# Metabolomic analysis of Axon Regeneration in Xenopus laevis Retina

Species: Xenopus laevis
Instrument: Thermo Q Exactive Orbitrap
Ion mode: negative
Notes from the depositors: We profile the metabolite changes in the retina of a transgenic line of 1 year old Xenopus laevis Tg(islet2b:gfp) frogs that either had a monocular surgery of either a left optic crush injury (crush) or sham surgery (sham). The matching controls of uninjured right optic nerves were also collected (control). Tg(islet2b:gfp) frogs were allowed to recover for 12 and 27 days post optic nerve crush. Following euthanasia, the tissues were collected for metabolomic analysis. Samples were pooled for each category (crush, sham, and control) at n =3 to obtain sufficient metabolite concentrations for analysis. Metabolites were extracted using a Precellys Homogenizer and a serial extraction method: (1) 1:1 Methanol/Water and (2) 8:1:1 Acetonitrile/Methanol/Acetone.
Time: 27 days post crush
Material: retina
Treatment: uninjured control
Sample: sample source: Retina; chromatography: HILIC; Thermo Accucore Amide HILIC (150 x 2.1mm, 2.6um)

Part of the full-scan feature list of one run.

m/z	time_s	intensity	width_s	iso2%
113.925	326	6.8e4	9	-
177.844	326	6.6e4	4	-
133.923	326	6.2e4	9	-
172.842	326	6.1e4	4	-
213.879	326	6.0e4	12	-
222.080	326	5.9e4	5	-
114.933	326	5.8e4	10	-
258.047	326	5.7e4	9	-
158.938	326	5.5e4	9	-
172.083	326	5.3e4	10	-
179.841	326	5.3e4	5	-
174.839	326	5.3e4	4	-
159.844	326	5.1e4	12	-
100.932	326	4.9e4	12	-
260.141	326	4.7e4	12	-
125.899	326	4.6e4	12	-
279.867	326	4.5e4	6	-
236.096	326	4.4e4	19	-
125.898	326	4.4e4	7	-
180.892	326	4.4e4	5	-
246.125	326	4.1e4	12	-
267.848	326	4.1e4	7	-
170.863	326	4.0e4	8	-
156.865	326	4.0e4	9	-
107.993	326	3.7e4	7	-
253.827	326	3.5e4	12	-
151.873	326	3.4e4	5	-
172.860	326	3.3e4	4	-
215.138	326	3.2e4	15	-
215.877	326	3.1e4	5	-
261.813	326	3.0e4	9	-
118.926	326	2.8e4	10	-
308.990	326	2.7e4	8	-
187.926	326	2.7e4	5	-
94.989	326	2.7e4	13	-
173.926	326	2.7e4	14	-
211.831	326	2.6e4	5	-
186.918	326	2.6e4	16	-
219.090	326	2.6e4	12	-
174.933	326	2.6e4	7	-
87.715	326	2.6e4	6	-
105.959	326	2.6e4	4	-
118.899	326	2.5e4	4	-
209.061	326	2.4e4	12	-
126.979	326	2.4e4	3	-
87.717	326	2.3e4	6	-
130.928	326	2.2e4	12	-
172.094	326	2.1e4	10	-
391.190	326	2.0e4	6	-
172.147	326	1.9e4	9	-
264.935	326	1.8e4	15	-
168.857	326	1.7e4	19	-
127.896	326	1.7e4	13	-
160.839	326	1.7e4	15	-
164.839	326	1.5e4	5	-
264.136	326	1.5e4	6	-
117.924	326	1.5e4	9	-
293.090	326	1.4e4	5	-
138.019	326	1.4e4	14	-
115.003	326	1.4e4	15	-
165.000	326	1.3e4	18	-
174.088	326	1.3e4	16	-
383.157	327	1.7e4	21	-
132.867	328	2.3e5	3	-
132.922	328	2.1e5	3	-
102.956	328	1.8e5	3	-
189.921	328	1.8e5	3	-
208.934	328	1.8e5	12	-
84.950	328	1.3e5	8	-
165.837	328	1.2e5	12	-
174.955	328	7.9e4	13	-
210.931	328	6.4e4	12	-
148.006	328	5.9e4	14	-
170.833	328	5.7e4	4	-
229.875	328	4.7e4	4	-
172.830	328	4.4e4	4	-
130.957	328	3.9e4	5	-
256.920	328	3.9e4	10	-
168.835	328	3.7e4	6	-
167.834	328	3.7e4	8	-
182.022	328	3.6e4	10	-
196.947	328	3.6e4	16	-
142.981	328	3.2e4	15	-
117.018	328	3.0e4	10	-
119.034	328	2.6e4	13	-
286.912	328	2.3e4	7	-
192.051	328	2.0e4	5	-
231.071	328	1.7e4	10	-
87.714	328	1.7e4	10	-
119.946	328	1.7e4	15	-
162.902	328	1.7e4	14	-
188.971	328	1.6e4	7	-
96.921	328	1.5e4	18	-
87.713	328	1.3e4	14	-
196.901	328	1.2e4	5	-
129.018	328	1.2e4	13	-
72.992	328	1.2e4	18	-
244.877	328	1.1e4	16	-
211.058	328	8.7e3	6	-
159.065	328	8.5e3	10	-
423.207	328	8.4e3	20	-
203.947	328	7.1e3	8	-
110.999	328	7.1e3	13	-
183.897	328	6.3e3	12	-
114.016	329	5.7e4	4	-
250.112	329	5.3e4	14	-
140.985	329	5.3e4	13	-
127.000	329	4.7e4	6	-
135.970	329	4.6e4	7	-
156.056	329	4.2e4	13	-
206.013	329	3.3e4	20	-
231.932	329	3.0e4	5	-
258.916	329	2.3e4	5	-
182.988	329	1.5e4	4	-
131.034	329	1.4e4	4	-
167.931	329	1.4e4	8	-
257.053	329	1.3e4	19	-
238.093	329	1.3e4	29	-
263.018	329	9.9e3	5	-
158.846	330	9.5e4	4	-
166.832	330	5.1e4	5	-
170.870	330	3.8e4	4	-
185.076	330	3.0e4	5	-
189.857	330	2.2e4	6	-
155.873	332	1.0e5	4	-
136.861	332	9.8e4	9	-
138.859	332	6.3e4	4	-
100.003	332	4.9e4	14	-
90.980	332	4.2e4	6	-
91.026	332	3.7e4	6	-
157.872	332	3.4e4	3	-
248.072	332	2.1e4	9	-
159.869	332	1.3e4	8	-
217.030	332	1.3e4	20	-
305.963	332	1.1e4	8	-
176.817	332	6.4e3	8	-
236.087	332	5.7e3	7	-
180.972	333	9.7e4	10	-
172.941	333	1.6e4	34	-
146.045	333	6.1e3	8	-
190.928	335	8.3e4	4	-
185.076	335	4.8e4	4	-
235.926	335	3.1e4	12	-
172.867	335	2.4e4	4	-
242.944	335	7.9e3	5	-
248.887	335	6.8e3	12	-
171.870	335	6.8e3	14	-
128.034	335	6.8e3	14	-
225.897	335	6.1e3	7	-
285.909	335	6.1e3	6	-
223.050	336	1.2e5	17	-
128.959	336	1.0e5	5	-
84.950	336	9.1e4	5	-
155.873	336	9.0e4	3	-
124.006	336	8.0e4	15	-
123.901	336	7.0e4	4	-
170.944	336	4.9e4	29	-
269.038	336	4.8e4	12	-
135.970	336	3.9e4	10	-
215.033	336	3.8e4	18	-
180.899	336	3.4e4	5	-
157.872	336	3.0e4	3	-
125.899	336	2.8e4	4	-
157.870	336	2.4e4	5	-
249.942	336	2.2e4	13	-
125.898	336	2.0e4	4	-
146.938	336	1.3e4	9	-
271.035	336	1.3e4	8	-
182.896	336	1.1e4	8	-
296.891	336	7.6e3	8	-
293.049	336	6.2e3	5	-
118.004	336	6.0e3	13	-
181.965	336	5.6e3	4	-
299.069	337	5.2e4	14	-
225.061	337	3.9e4	19	-
220.049	337	3.4e4	15	-
230.078	337	2.5e4	22	-
228.903	337	1.4e4	28	-
129.975	337	1.1e4	29	-
179.055	337	1.1e4	17	-
222.046	337	1.1e4	12	-
90.983	337	8.1e3	4	-
344.979	337	7.5e3	21	-
123.047	337	7.2e3	15	-
152.938	337	6.5e3	14	-
233.086	337	5.8e3	10	-
134.894	338	2.2e5	4	-
116.927	338	2.0e5	3	-
115.920	338	1.8e5	4	-
132.922	338	7.3e4	4	-
136.891	338	6.3e4	4	-
145.923	338	5.4e4	4	-
150.889	338	5.2e4	4	-
134.866	338	2.9e4	7	-
117.928	338	2.3e4	4	-
137.007	338	1.6e4	5	-
152.885	338	1.5e4	4	-
194.905	338	1.3e4	5	-
113.925	338	7.2e3	4	-
180.972	340	1.8e5	20	-
93.007	340	1.5e5	5	-
102.956	340	1.4e5	12	-
82.971	340	1.0e5	4	-
158.990	340	5.6e4	7	-
173.084	340	4.0e4	20	-
150.941	340	1.6e4	12	-
306.919	340	1.4e4	20	-
167.065	340	1.1e4	16	-
384.936	340	9.2e3	18	-
105.037	340	6.1e3	9	-
137.008	341	1.4e4	9	-
191.994	341	9.3e3	18	-
186.103	342	7.1e4	14	-
128.959	342	4.0e4	7	-
162.838	342	3.7e4	4	-
160.841	342	3.3e4	4	-
125.899	342	2.9e4	4	-
172.084	342	1.8e4	5	-
156.056	342	1.0e4	4	-
221.800	342	7.2e3	5	-
245.097	342	6.2e3	16	-
194.988	343	1.8e4	36	-
213.071	343	9.5e3	18	-
254.763	343	6.1e3	14	-
90.979	344	8.9e3	8	-
262.976	344	7.5e3	23	-
152.886	344	6.0e3	8	-
136.891	345	1.9e4	8	-
124.006	346	5.4e4	8	-
218.963	346	3.5e4	19	-
172.957	346	1.2e4	6	-
296.941	346	7.0e3	5	-
248.961	347	7.1e4	21	-
174.955	347	2.1e4	16	-
250.112	347	1.9e4	12	-
156.056	347	9.5e3	8	-
200.069	347	7.1e3	22	-
185.076	348	8.8e4	6	-
116.927	348	7.6e4	12	-
115.920	348	6.7e4	7	-
134.894	348	6.6e4	5	-
238.932	348	3.7e4	24	-
132.922	348	3.5e4	7	-
155.873	348	2.8e4	4	-
316.948	348	2.7e4	17	-
145.923	348	2.5e4	7	-
190.928	348	1.4e4	4	-
240.929	348	1.2e4	21	-
179.892	348	1.2e4	8	-
374.907	348	8.3e3	20	-
184.072	348	7.8e3	16	-
230.900	348	7.8e3	7	-
112.987	348	7.1e3	8	-
172.092	348	6.3e3	8	-
298.888	348	5.9e3	10	-
136.862	349	1.1e5	6	-
132.867	349	1.1e5	3	-
136.861	349	3.8e4	6	-
80.974	350	2.5e5	7	-
82.971	350	9.1e4	9	-
82.953	350	8.9e4	9	-
84.950	350	2.6e4	9	-
100.003	350	1.0e4	15	-
222.790	350	9.9e3	10	-
102.956	351	1.0e5	6	-
104.953	351	3.6e4	9	-
134.865	352	1.8e5	9	-
123.901	352	4.8e4	10	-
125.899	352	2.0e4	10	-
157.872	352	1.8e4	5	-
125.898	352	1.6e4	8	-
160.841	352	1.6e4	6	-
162.838	352	1.3e4	6	-
157.870	352	1.3e4	9	-
221.800	352	8.6e3	7	-
223.798	352	8.4e3	6	-
258.916	352	5.7e3	5	-
157.872	355	1.2e4	3	-
173.084	355	1.1e4	9	-
134.894	357	2.2e4	5	-
115.920	357	1.4e4	4	-
172.092	360	5.9e3	7	-
102.956	361	4.5e4	6	-
185.076	361	2.7e4	9	-
170.943	361	2.1e4	7	-
316.948	361	2.0e4	7	-
105.018	361	1.9e4	7	-
150.941	361	9.7e3	7	-
228.903	361	6.9e3	7	-
383.157	361	6.9e3	6	-
269.038	361	6.3e3	5	-
144.923	362	4.9e4	9	-
134.894	362	1.2e4	4	-
160.918	362	1.2e4	5	-
243.968	362	8.5e3	8	-
99.925	362	7.6e3	6	-
179.892	362	6.4e3	5	-
132.867	364	2.0e5	3	-
136.862	364	5.6e4	3	-
155.873	364	2.6e4	3	-
136.861	364	1.8e4	3	-
134.864	365	5.0e4	4	-
384.936	365	9.2e3	8	-
240.929	365	6.2e3	13	-
134.894	367	1.0e4	4	-
82.953	368	1.8e4	6	-
160.841	368	1.5e4	6	-
134.864	370	3.7e4	3	-
228.903	373	5.9e3	5	-
132.867	374	9.4e4	7	-
180.972	374	6.1e4	5	-
134.864	374	6.0e4	9	-
134.865	374	3.9e4	8	-
102.956	374	3.6e4	4	-
248.961	374	3.3e4	6	-
82.971	374	1.9e4	4	-
170.944	374	1.7e4	4	-
160.841	374	1.6e4	5	-
105.018	374	1.6e4	4	-
155.873	374	1.6e4	8	-
162.838	374	1.6e4	5	-
92.006	374	1.4e4	5	-
238.932	374	1.3e4	5	-
316.948	374	1.2e4	6	-
92.927	374	7.7e3	6	-
190.928	374	7.2e3	4	-
306.919	374	6.6e3	5	-
127.000	374	6.3e3	6	-
384.936	374	5.6e3	6	-
136.862	376	2.5e4	9	-
136.861	376	9.9e3	8	-
157.872	376	6.0e3	8	-
91.002	381	2.2e5	5	2
162.838	381	6.4e4	4	-
134.865	381	1.2e4	6	-
102.956	381	1.2e4	4	-
104.953	381	6.0e3	4	-
80.974	383	5.6e4	5	-
128.958	383	9.6e3	8	-
326.904	383	7.0e3	7	-
92.927	383	6.6e3	6	-
231.082	383	6.2e3	7	-
180.972	384	8.1e4	6	1
162.838	384	7.5e4	3	-
160.841	384	7.2e4	6	-
248.960	384	3.8e4	6	-
190.928	384	2.9e4	6	-
170.870	384	2.2e4	6	-
164.835	384	2.1e4	6	-
170.943	384	1.8e4	6	-
238.932	384	1.6e4	6	-
316.948	384	1.4e4	7	-
172.867	384	1.3e4	6	-
180.899	384	1.3e4	6	-
258.916	384	1.3e4	6	-
221.053	384	9.6e3	7	-
306.919	384	8.3e3	4	-
384.936	384	7.1e3	7	-
113.988	384	6.6e3	7	-
127.000	384	6.5e3	7	-
172.941	384	6.3e3	5	-
189.931	384	6.2e3	7	-
248.887	384	5.9e3	7	-
228.903	384	5.7e3	6	-
132.867	387	1.3e4	6	-
80.974	389	2.6e4	3	-
80.974	392	3.6e4	6	-
162.838	393	4.7e4	4	-
172.087	393	4.3e4	7	-
102.956	393	1.8e4	5	-
105.018	393	1.3e4	3	-
128.958	393	6.6e3	4	-
248.961	394	2.3e4	6	-
190.928	394	2.0e4	4	-
164.835	394	1.9e4	5	-
132.867	394	1.6e4	5	-
170.870	394	1.4e4	4	-
170.944	394	1.2e4	5	-
238.932	394	1.1e4	6	-
134.864	394	9.8e3	6	-
172.867	394	9.2e3	5	-
180.899	394	8.9e3	5	-
258.916	394	7.3e3	6	-
160.841	395	6.4e4	6	-
112.984	405	2.1e5	4	-
132.867	405	2.1e4	4	-
137.008	408	6.8e3	6	-
127.000	408	5.9e3	7	-
112.984	409	2.5e5	5	-
160.841	409	8.2e4	4	-
180.972	409	6.6e4	4	-
172.087	409	4.0e4	4	-
248.960	409	3.1e4	4	-
80.974	409	3.0e4	4	-
164.835	409	2.7e4	4	-
190.928	409	2.7e4	4	-
102.956	409	2.0e4	3	-
170.870	409	1.8e4	4	-
316.948	409	1.4e4	4	-
134.864	409	1.3e4	4	-
